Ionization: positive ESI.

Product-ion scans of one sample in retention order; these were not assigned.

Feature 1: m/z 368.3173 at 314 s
95.084(8)
106.085(65)
107.091(8)
151.110(10)
175.152(8)
189.160(8)
213.087(11)
221.112(8)
230.046(18)
230.077(8)
246.107(9)
248.108(10)
268.267(30)
269.136(8)
283.122(8)
295.139(8)
307.202(8)
307.273(9)
320.124(9)
349.225(12)
356.225(9)
368.317(100)

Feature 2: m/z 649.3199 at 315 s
89.059(8)
149.097(9)
184.079(11)
199.133(12)
215.132(14)
249.111(9)
261.054(8)
291.198(8)
307.164(11)
333.198(7)
363.197(6)
423.205(7)
431.309(8)
481.214(7)
491.248(8)
645.425(9)
646.360(9)
646.429(17)
646.855(11)
647.361(38)
647.421(19)
649.315(100)

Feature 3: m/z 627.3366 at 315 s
135.117(13)
143.083(8)
143.104(8)
149.101(7)
177.113(13)
199.131(10)
203.162(7)
215.126(8)
227.124(20)
229.122(8)
241.143(11)
423.243(8)
471.250(8)
599.709(8)
609.332(19)
610.315(8)
624.030(100)
624.377(11)
624.851(9)
625.034(15)
625.267(8)
625.328(31)

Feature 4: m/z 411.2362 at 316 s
105.055(6)
133.105(9)
139.146(6)
171.121(12)
183.104(6)
193.161(6)
211.094(6)
222.977(6)
247.170(6)
253.160(6)
261.197(6)
294.367(6)
341.151(6)
370.170(7)
381.153(7)
387.147(6)
403.761(8)
408.243(10)
409.219(11)
409.252(6)
409.309(25)
411.233(100)

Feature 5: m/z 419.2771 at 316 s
124.999(3)
167.068(5)
207.070(5)
244.119(4)
258.161(4)
259.126(4)
274.171(4)
285.250(4)
289.175(5)
295.172(5)
299.059(4)
306.143(4)
307.150(4)
327.215(4)
341.168(4)
352.174(4)
354.130(4)
373.235(4)
377.288(3)
417.223(5)
417.259(18)
419.279(100)

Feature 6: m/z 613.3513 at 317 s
125.093(21)
127.110(15)
135.084(15)
179.083(15)
181.120(17)
189.117(13)
199.130(16)
213.113(36)
215.124(25)
221.139(14)
227.126(21)
388.217(18)
411.242(23)
425.253(24)
439.265(23)
509.274(16)
579.342(19)
592.338(13)
593.371(17)
610.344(100)
611.338(62)
611.398(34)

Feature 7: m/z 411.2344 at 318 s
75.036(5)
81.066(4)
109.101(7)
151.110(11)
162.131(5)
205.117(4)
211.094(6)
237.092(5)
255.081(5)
264.979(4)
271.131(4)
314.704(5)
326.184(5)
349.142(7)
377.258(5)
389.197(10)
391.336(4)
394.224(6)
404.701(4)
409.252(9)
409.343(6)
411.234(100)

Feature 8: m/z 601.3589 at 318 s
89.058(15)
125.095(12)
155.108(10)
171.103(13)
190.121(11)
199.120(14)
206.014(10)
225.119(13)
227.134(12)
271.146(11)
293.210(10)
369.226(11)
395.244(17)
413.257(12)
414.258(11)
415.227(15)
583.354(34)
598.319(13)
598.370(12)
599.293(19)
599.374(100)
599.836(19)

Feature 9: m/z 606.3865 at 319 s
89.059(23)
154.087(67)
171.102(18)
172.097(25)
199.135(34)
227.132(23)
282.248(18)
293.209(17)
337.227(26)
398.202(17)
415.220(17)
419.204(17)
426.317(100)
427.322(32)
427.357(42)
556.347(18)
587.401(19)
588.372(32)
603.328(42)
603.382(81)
603.415(71)
604.383(58)

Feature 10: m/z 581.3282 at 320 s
101.058(9)
133.100(8)
149.130(7)
167.107(8)
171.105(7)
227.126(9)
229.132(9)
249.150(7)
305.213(7)
323.257(8)
381.248(7)
393.216(12)
394.216(8)
409.222(8)
419.233(8)
422.221(11)
567.316(8)
578.342(12)
578.372(9)
579.315(35)
579.354(29)
581.332(100)

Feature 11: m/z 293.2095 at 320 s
105.056(6)
109.024(11)
119.084(14)
123.084(10)
135.083(9)
141.093(17)
141.126(12)
154.124(7)
177.087(8)
199.111(9)
202.123(8)
204.066(8)
209.142(8)
215.141(9)
229.149(6)
245.969(7)
259.120(7)
263.026(10)
272.137(7)
277.202(14)
281.151(7)
293.211(100)

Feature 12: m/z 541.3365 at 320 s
125.095(26)
135.081(27)
143.109(18)
155.110(21)
161.097(17)
171.100(18)
223.180(17)
227.125(32)
228.134(32)
229.147(17)
237.117(16)
245.133(19)
293.211(31)
369.227(42)
370.224(22)
375.182(18)
399.238(68)
400.236(16)
523.349(16)
539.284(22)
539.314(34)
541.334(100)

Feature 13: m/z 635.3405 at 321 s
93.069(5)
139.072(5)
151.076(5)
155.109(5)
199.130(13)
223.175(4)
227.128(7)
249.118(13)
253.141(7)
275.167(5)
275.204(5)
343.170(5)
357.191(5)
409.220(4)
418.222(4)
447.235(9)
449.265(6)
475.230(5)
631.862(8)
632.359(11)
633.379(16)
635.339(100)

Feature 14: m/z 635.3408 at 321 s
89.059(7)
133.087(9)
144.079(7)
151.113(11)
157.084(7)
175.112(9)
215.125(9)
239.159(9)
275.196(10)
311.223(7)
319.157(9)
321.200(6)
459.243(7)
475.234(7)
509.227(7)
581.339(7)
622.655(8)
632.353(33)
632.865(18)
633.361(55)
633.414(23)
635.335(100)

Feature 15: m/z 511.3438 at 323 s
123.077(38)
125.096(74)
135.117(71)
149.100(47)
155.108(40)
177.122(53)
184.076(78)
207.139(58)
235.167(85)
321.245(48)
322.161(42)
346.157(51)
400.217(45)
455.253(48)
455.313(39)
457.389(42)
459.320(44)
475.283(44)
476.011(39)
496.339(41)
509.282(42)
509.325(100)

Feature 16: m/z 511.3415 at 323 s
95.084(14)
97.106(5)
109.059(7)
109.100(10)
119.082(5)
167.104(6)
175.149(5)
209.157(5)
283.152(7)
297.177(5)
307.256(5)
321.144(8)
324.184(5)
325.211(5)
327.103(5)
343.259(7)
350.233(7)
419.181(6)
455.267(5)
509.248(10)
509.313(45)
511.339(100)

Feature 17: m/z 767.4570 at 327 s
89.060(7)
95.087(6)
184.067(7)
215.127(14)
267.084(6)
275.149(6)
335.230(6)
353.238(6)
511.353(10)
521.354(6)
579.345(21)
580.347(7)
719.930(6)
734.373(6)
763.433(18)
763.506(6)
763.925(10)
764.351(6)
764.458(22)
765.460(28)
765.516(10)
767.453(100)

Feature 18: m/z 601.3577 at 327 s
89.060(22)
121.063(28)
125.094(35)
169.121(21)
171.108(30)
171.136(45)
187.136(27)
199.132(29)
215.131(42)
227.127(56)
319.193(26)
397.220(60)
413.252(85)
414.263(26)
415.240(100)
501.322(32)
583.341(49)
584.351(42)
598.321(91)
598.369(51)
599.364(73)
599.414(31)

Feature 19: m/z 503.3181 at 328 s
89.050(5)
131.086(5)
179.113(5)
183.078(6)
215.052(5)
279.165(5)
292.172(5)
305.248(6)
317.215(6)
344.159(6)
345.227(6)
347.180(9)
359.181(5)
429.918(6)
443.288(6)
453.340(7)
470.283(5)
473.319(6)
485.245(6)
485.920(5)
501.288(23)
503.322(100)

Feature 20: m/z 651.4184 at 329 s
81.061(11)
111.082(11)
121.099(11)
163.112(10)
193.123(15)
199.130(18)
215.133(15)
221.104(10)
233.071(17)
233.188(11)
317.272(12)
363.213(15)
462.254(9)
515.297(11)
519.280(12)
621.349(12)
635.476(10)
648.351(20)
648.436(18)
649.369(50)
649.447(28)
651.415(100)

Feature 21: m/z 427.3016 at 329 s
99.077(9)
107.062(9)
147.079(11)
147.958(11)
187.151(12)
199.115(10)
234.182(10)
240.089(12)
252.148(11)
275.196(14)
321.248(11)
331.139(14)
333.664(11)
381.989(10)
385.169(10)
391.291(13)
403.665(15)
407.175(10)
425.260(16)
425.287(26)
425.328(13)
427.302(100)

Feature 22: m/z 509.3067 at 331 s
99.078(8)
99.118(7)
139.112(8)
149.096(11)
165.128(9)
171.114(8)
287.235(9)
325.232(8)
325.276(9)
339.186(9)
354.275(9)
383.302(8)
445.318(8)
453.495(8)
454.134(8)
457.357(9)
489.317(9)
506.287(8)
507.263(15)
507.288(16)
507.316(17)
509.312(100)

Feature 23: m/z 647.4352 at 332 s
101.055(6)
125.096(5)
197.123(8)
235.032(4)
253.143(4)
268.151(4)
317.171(5)
337.175(4)
373.203(5)
383.248(6)
433.347(5)
494.275(4)
503.275(5)
591.410(5)
644.005(8)
644.365(11)
644.402(10)
645.336(7)
645.412(30)
645.474(6)
645.875(5)
647.433(100)

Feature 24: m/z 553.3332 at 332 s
110.065(9)
119.071(5)
121.097(9)
133.107(6)
177.112(6)
227.102(5)
227.127(7)
245.142(8)
291.190(8)
325.274(9)
335.211(6)
340.262(6)
351.266(7)
397.223(7)
398.174(5)
525.349(7)
532.160(6)
535.324(9)
537.342(12)
550.377(8)
551.338(20)
553.333(100)

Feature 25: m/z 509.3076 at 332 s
97.065(10)
99.079(10)
105.061(11)
107.083(11)
123.040(7)
139.109(10)
147.117(15)
153.089(8)
195.120(7)
201.114(8)
219.119(8)
228.056(8)
237.173(10)
323.222(8)
343.279(8)
353.223(7)
371.284(7)
493.392(9)
495.363(8)
507.290(17)
507.330(19)
509.307(100)

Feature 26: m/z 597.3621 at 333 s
133.104(8)
151.078(8)
153.090(11)
155.093(8)
179.185(8)
192.177(8)
199.131(8)
239.145(10)
243.031(8)
277.217(8)
319.227(9)
337.271(14)
401.294(9)
410.702(8)
424.287(8)
559.384(8)
577.382(8)
581.336(10)
594.340(24)
595.305(13)
595.353(42)
597.358(100)

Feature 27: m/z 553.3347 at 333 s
89.058(9)
97.105(7)
123.119(8)
151.112(9)
215.070(8)
227.126(8)
249.147(8)
283.151(8)
325.279(12)
365.187(8)
365.215(8)
399.244(12)
475.271(8)
535.326(10)
536.341(8)
537.341(11)
539.332(9)
550.335(12)
550.383(12)
551.317(30)
551.358(23)
553.337(100)

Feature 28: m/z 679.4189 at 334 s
177.112(4)
184.075(8)
227.194(3)
307.668(3)
327.187(3)
329.235(3)
392.187(3)
407.169(3)
491.317(8)
492.307(5)
549.312(3)
637.372(3)
661.445(3)
675.403(3)
675.898(4)
676.387(8)
676.506(3)
676.904(4)
677.388(17)
677.443(14)
677.905(3)
679.417(100)

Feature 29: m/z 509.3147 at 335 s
81.048(32)
93.066(43)
131.085(32)
133.104(49)
135.112(45)
139.110(58)
147.144(36)
211.143(35)
221.157(41)
228.140(32)
243.217(47)
295.239(32)
324.280(32)
344.283(41)
353.230(37)
365.149(36)
401.153(33)
419.173(33)
440.360(59)
471.350(36)
507.322(100)
507.803(32)

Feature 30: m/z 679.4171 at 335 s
125.095(2)
171.102(2)
184.072(8)
215.125(2)
227.126(2)
227.163(2)
259.149(3)
321.241(3)
339.254(2)
353.202(2)
436.254(3)
489.290(3)
491.312(11)
492.323(5)
507.300(2)
649.331(3)
675.393(2)
676.400(11)
676.892(3)
676.927(2)
677.390(21)
679.415(100)

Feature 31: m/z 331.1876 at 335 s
99.036(7)
101.029(8)
109.100(5)
133.083(6)
163.151(9)
178.984(6)
183.045(5)
193.097(8)
205.090(5)
207.053(5)
222.114(8)
238.040(5)
243.002(6)
247.048(6)
266.109(8)
271.195(5)
294.215(7)
324.220(6)
328.218(6)
329.180(10)
329.318(6)
331.189(100)

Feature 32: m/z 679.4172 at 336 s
153.122(6)
179.104(6)
181.111(4)
184.073(7)
199.130(7)
291.155(5)
293.176(5)
309.167(6)
335.214(8)
337.233(7)
367.159(4)
367.197(5)
417.161(5)
454.229(5)
491.313(20)
643.443(6)
658.434(7)
669.760(4)
675.336(5)
676.357(9)
677.377(60)
679.420(100)

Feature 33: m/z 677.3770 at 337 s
149.133(13)
174.135(13)
184.068(12)
197.119(11)
207.112(11)
209.150(18)
213.149(12)
215.125(17)
248.041(10)
300.196(11)
319.220(14)
381.150(12)
385.221(12)
515.326(14)
656.443(10)
657.424(11)
661.442(14)
674.380(16)
674.442(16)
675.348(23)
675.401(47)
677.373(100)

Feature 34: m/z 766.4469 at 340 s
133.088(34)
177.112(20)
197.102(16)
199.139(25)
215.124(49)
227.129(33)
260.211(19)
299.143(24)
418.869(16)
437.205(17)
439.230(18)
451.235(16)
578.336(19)
665.337(19)
747.487(20)
748.493(16)
763.431(80)
764.097(23)
764.427(52)
764.517(21)
764.937(26)
766.445(100)

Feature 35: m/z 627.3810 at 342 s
189.125(14)
199.112(12)
215.128(13)
245.049(12)
245.197(10)
263.229(11)
273.175(10)
307.257(18)
319.226(14)
373.220(11)
549.310(11)
607.878(11)
623.015(12)
623.857(11)
624.032(100)
624.329(12)
624.435(14)
625.294(12)
625.324(15)
625.378(20)
625.869(15)
627.385(72)

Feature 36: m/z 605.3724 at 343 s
107.085(17)
133.085(23)
189.052(13)
193.158(15)
199.129(14)
215.124(15)
227.126(38)
307.267(19)
321.243(23)
347.155(15)
353.205(15)
389.220(18)
428.336(15)
444.341(13)
602.372(50)
602.416(31)
602.849(16)
603.273(23)
603.313(28)
603.361(69)
603.392(79)
605.374(100)

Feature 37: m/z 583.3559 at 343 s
89.052(11)
115.055(14)
133.084(28)
137.061(12)
139.112(14)
161.134(16)
171.116(15)
191.180(11)
197.163(12)
227.126(17)
263.074(15)
273.000(12)
277.181(13)
293.209(16)
307.264(17)
349.206(20)
505.280(19)
563.352(12)
580.356(63)
580.798(15)
581.351(79)
583.352(100)

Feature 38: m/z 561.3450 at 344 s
89.057(9)
179.074(9)
199.136(12)
202.151(8)
245.138(8)
263.084(8)
263.237(10)
277.182(10)
321.241(8)
345.203(15)
346.218(8)
383.274(8)
419.234(10)
485.345(8)
518.185(11)
536.197(14)
541.327(8)
558.323(10)
558.840(14)
559.315(15)
559.341(17)
561.344(100)

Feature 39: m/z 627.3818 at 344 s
97.098(8)
125.093(11)
128.956(8)
151.118(8)
157.097(11)
173.094(10)
177.115(9)
189.129(8)
215.131(27)
253.159(10)
307.275(14)
401.169(9)
417.209(9)
542.003(8)
624.034(100)
624.371(21)
624.882(10)
625.034(20)
625.267(9)
625.367(26)
625.869(9)
627.387(90)

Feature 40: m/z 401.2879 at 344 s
83.084(7)
111.113(7)
115.959(19)
133.983(7)
157.973(8)
183.105(6)
186.958(6)
227.173(8)
233.055(6)
281.237(13)
282.276(12)
283.284(6)
291.262(9)
356.005(8)
356.993(13)
366.991(13)
377.015(9)
378.003(8)
391.715(6)
399.263(11)
399.303(11)
401.289(100)

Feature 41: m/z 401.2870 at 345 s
115.958(20)
125.100(17)
133.969(27)
162.988(9)
163.114(9)
164.097(12)
226.211(11)
227.119(9)
246.984(9)
275.063(9)
281.247(21)
282.283(17)
283.165(9)
323.228(9)
346.994(19)
347.953(10)
365.309(10)
366.993(25)
376.995(18)
399.255(15)
399.312(9)
401.288(100)

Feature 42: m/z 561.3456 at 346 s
81.068(12)
140.018(9)
147.117(10)
165.093(8)
166.092(8)
193.157(10)
195.095(8)
249.041(12)
263.163(8)
345.203(10)
362.075(9)
403.241(7)
406.060(7)
407.068(7)
525.299(8)
536.210(8)
558.337(27)
558.841(27)
559.267(7)
559.326(25)
559.380(27)
561.344(100)

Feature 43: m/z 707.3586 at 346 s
89.057(8)
133.084(10)
184.068(11)
195.093(6)
199.134(8)
215.128(10)
277.098(6)
319.234(8)
372.220(7)
389.203(6)
391.235(8)
393.262(7)
541.333(6)
689.407(6)
703.455(20)
704.363(8)
704.420(16)
704.461(22)
705.365(11)
705.407(9)
705.468(29)
707.362(100)

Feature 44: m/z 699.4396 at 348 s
101.055(8)
133.084(9)
215.129(10)
221.134(8)
245.140(9)
259.199(9)
405.293(8)
463.276(9)
502.332(7)
605.420(41)
606.434(11)
641.295(8)
673.928(8)
695.421(8)
696.381(12)
696.419(16)
696.900(8)
697.420(31)
697.476(12)
697.879(8)
697.918(13)
699.444(100)

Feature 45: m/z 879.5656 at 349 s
89.057(4)
179.142(5)
184.075(5)
199.131(4)
203.121(3)
215.123(4)
239.147(4)
307.260(5)
365.160(4)
409.106(4)
433.289(5)
469.170(5)
781.520(21)
782.541(14)
861.503(4)
875.518(8)
876.503(5)
876.558(4)
877.380(4)
877.444(15)
877.492(11)
879.562(100)

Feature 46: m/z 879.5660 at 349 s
133.085(10)
184.078(6)
215.125(4)
243.027(5)
246.223(4)
307.260(5)
363.188(4)
371.206(5)
509.339(4)
545.354(5)
597.347(5)
707.400(5)
781.533(36)
782.535(8)
783.530(7)
875.528(10)
876.499(7)
876.539(8)
877.441(9)
877.484(10)
877.562(17)
879.565(100)

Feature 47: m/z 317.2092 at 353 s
106.079(12)
108.088(8)
111.079(7)
113.125(8)
123.118(7)
137.136(6)
151.111(6)
155.817(6)
157.087(6)
169.122(6)
177.162(6)
186.080(6)
206.087(5)
215.063(6)
236.135(7)
239.234(6)
246.120(6)
247.144(6)
259.146(6)
284.141(8)
301.137(6)
317.210(100)

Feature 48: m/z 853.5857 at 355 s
158.975(10)
219.147(10)
233.070(7)
245.068(8)
308.266(10)
323.260(12)
454.539(7)
466.283(7)
601.813(9)
670.392(7)
692.363(8)
769.424(10)
771.465(8)
776.559(12)
849.463(17)
849.525(37)
850.405(8)
850.538(32)
851.427(9)
851.474(15)
851.547(21)
853.588(100)

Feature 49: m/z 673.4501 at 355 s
124.074(3)
133.083(5)
135.079(5)
167.104(3)
171.103(4)
177.114(3)
201.096(3)
227.124(3)
277.216(3)
307.264(6)
308.268(5)
564.654(3)
631.405(3)
639.450(3)
662.331(3)
669.415(4)
670.410(27)
670.913(8)
671.302(4)
671.398(16)
671.917(3)
673.448(100)

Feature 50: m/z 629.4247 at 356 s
133.093(3)
135.116(4)
165.096(3)
177.113(3)
215.131(3)
225.148(3)
249.040(3)
261.034(2)
275.202(2)
279.233(4)
323.262(8)
335.227(3)
376.214(3)
459.277(5)
583.331(4)
591.413(3)
625.390(3)
626.392(20)
626.877(13)
627.304(4)
627.389(25)
629.424(100)

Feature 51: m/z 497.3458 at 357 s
79.052(2)
123.081(2)
177.114(2)
184.074(15)
251.043(2)
277.165(2)
307.270(4)
309.243(2)
327.229(2)
349.168(1)
415.189(2)
423.332(1)
433.196(3)
446.284(7)
481.324(2)
490.757(1)
494.309(9)
494.745(1)
494.795(2)
495.236(3)
495.320(8)
497.344(100)

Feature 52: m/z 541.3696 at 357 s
81.071(2)
89.060(2)
97.065(2)
99.041(2)
107.087(2)
153.091(3)
171.105(2)
177.114(2)
227.134(2)
246.142(2)
307.266(6)
323.261(2)
335.220(2)
345.288(2)
367.288(2)
403.268(2)
490.322(7)
523.367(3)
538.329(14)
538.829(4)
539.319(14)
541.372(100)

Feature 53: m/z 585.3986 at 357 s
89.059(3)
131.067(3)
164.907(3)
177.115(3)
241.143(3)
249.234(3)
279.232(4)
307.260(4)
317.211(3)
534.333(3)
534.840(5)
537.182(3)
539.815(3)
566.325(3)
567.361(3)
568.671(3)
582.364(26)
582.418(3)
582.853(18)
583.360(13)
583.378(15)
585.398(100)

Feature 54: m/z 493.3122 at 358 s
107.086(6)
141.052(5)
166.090(5)
184.071(30)
185.074(7)
215.141(8)
231.038(5)
233.098(5)
243.138(5)
245.244(6)
254.103(6)
279.213(5)
307.266(17)
312.262(5)
356.226(5)
438.341(7)
454.330(6)
463.185(5)
477.331(6)
490.363(6)
491.298(9)
493.314(100)

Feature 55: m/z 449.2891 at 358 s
79.053(7)
95.086(12)
121.100(8)
129.079(7)
163.153(6)
165.072(5)
234.104(6)
249.041(5)
262.020(7)
267.165(6)
276.216(6)
279.214(5)
283.346(5)
293.213(6)
296.127(6)
323.800(7)
329.218(6)
383.144(7)
385.171(9)
447.274(8)
447.344(6)
449.285(100)

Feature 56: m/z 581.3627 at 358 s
79.053(7)
104.111(8)
127.075(12)
150.985(7)
215.127(8)
245.133(9)
261.232(7)
283.157(8)
305.213(8)
307.265(22)
323.257(18)
352.188(7)
400.302(7)
499.284(12)
505.287(9)
534.345(11)
561.398(10)
565.374(9)
578.341(16)
579.346(43)
579.836(9)
581.362(100)

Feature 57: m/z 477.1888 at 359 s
107.084(14)
133.101(13)
218.974(13)
219.005(15)
397.175(15)
399.316(15)
411.132(44)
412.136(15)
430.156(16)
431.156(51)
441.338(17)
443.343(16)
449.165(55)
454.173(100)
455.166(38)
456.210(13)
471.188(14)
472.181(72)
473.181(26)
474.186(21)
475.254(18)
475.302(14)

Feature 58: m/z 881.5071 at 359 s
97.068(15)
133.064(14)
227.123(13)
265.145(34)
283.156(50)
284.159(19)
301.167(33)
313.279(22)
362.096(12)
407.287(14)
465.310(14)
497.306(13)
521.387(22)
522.378(24)
539.398(22)
557.414(23)
592.297(13)
715.351(14)
870.472(14)
877.548(100)
878.550(93)
879.538(73)

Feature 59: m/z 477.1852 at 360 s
97.100(13)
127.073(11)
128.065(12)
145.099(14)
367.069(13)
393.112(18)
395.131(13)
399.313(12)
409.104(17)
411.129(35)
413.147(23)
431.157(58)
449.162(70)
450.174(19)
454.172(100)
455.177(39)
471.181(21)
472.182(49)
473.188(24)
474.193(11)
475.279(18)
475.313(20)

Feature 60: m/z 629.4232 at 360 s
117.066(2)
133.091(3)
149.137(2)
171.139(2)
177.105(2)
193.156(2)
221.130(2)
260.123(2)
307.266(8)
308.260(2)
309.286(3)
411.287(2)
415.232(2)
457.295(2)
515.948(2)
553.791(2)
626.380(15)
626.875(5)
627.388(19)
627.465(2)
627.882(3)
629.422(100)

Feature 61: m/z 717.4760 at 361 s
121.076(3)
124.049(3)
133.088(4)
164.095(4)
171.103(4)
193.121(4)
201.112(4)
215.127(5)
227.123(9)
248.138(3)
259.208(4)
291.197(5)
320.081(3)
336.186(3)
493.319(3)
542.272(3)
599.393(4)
619.446(3)
701.437(3)
714.442(13)
715.443(14)
717.477(100)

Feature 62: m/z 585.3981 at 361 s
97.098(1)
123.075(1)
125.058(1)
149.094(1)
155.136(1)
165.094(1)
185.123(2)
225.017(1)
259.152(1)
307.262(6)
309.273(1)
345.725(1)
424.354(2)
425.339(1)
547.411(1)
570.373(1)
582.364(4)
582.419(2)
582.847(3)
583.296(2)
583.375(4)
585.396(100)

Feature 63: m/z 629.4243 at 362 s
87.045(3)
107.085(3)
119.082(2)
133.083(6)
137.093(2)
151.109(2)
175.096(2)
215.133(2)
227.125(2)
243.164(2)
301.152(2)
307.262(10)
331.170(2)
462.818(2)
485.310(2)
499.319(2)
615.386(2)
626.379(9)
626.881(5)
627.386(7)
627.865(2)
629.423(100)
